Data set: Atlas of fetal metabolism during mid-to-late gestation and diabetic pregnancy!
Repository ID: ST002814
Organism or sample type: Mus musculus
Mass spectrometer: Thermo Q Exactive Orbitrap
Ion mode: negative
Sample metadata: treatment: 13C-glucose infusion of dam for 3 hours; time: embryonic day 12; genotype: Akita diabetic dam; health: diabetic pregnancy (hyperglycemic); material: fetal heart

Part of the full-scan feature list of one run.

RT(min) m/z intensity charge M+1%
26.68 182.9789 1.9e4 - -
26.68 201.1121 7.7e3 - -
26.73 79.9555 3.5e4 - -
26.73 94.9913 1.7e4 - -
26.73 181.0604 7.2e3 - -
26.79 422.1700 8.2e3 - -
26.85 184.9252 9.0e3 - -
26.85 238.0941 7.8e3 - -
26.85 256.0851 7.3e3 - -
26.91 116.9270 3.6e4 - -
26.91 167.0524 2.4e4 - -
26.91 182.9425 1.7e4 - -
26.91 168.0290 7.4e3 - -
26.91 140.9642 7.0e3 - -
26.96 183.0287 5.3e4 - -
26.96 105.0178 7.1e3 - -
27.02 101.9794 7.7e3 - -
27.07 94.9914 1.9e4 - -
27.13 320.8942 7.2e3 - -
27.19 182.9545 8.5e4 - -
27.19 288.0571 8.7e3 - -
27.19 225.1234 7.7e3 - -
27.25 211.1437 7.5e3 - -
27.36 156.0110 7.5e3 - -
27.42 275.0916 7.2e3 - -
27.42 258.1127 6.9e3 - -
27.48 167.0523 2.6e4 - -
27.53 182.9459 2.9e4 - -
27.53 166.0646 1.9e4 - -
27.53 166.0385 1.3e4 - -
27.60 182.9976 3.2e4 - -
27.60 166.0603 2.5e4 - -
27.60 224.9981 8.3e3 - -
27.65 79.9555 3.5e4 - -
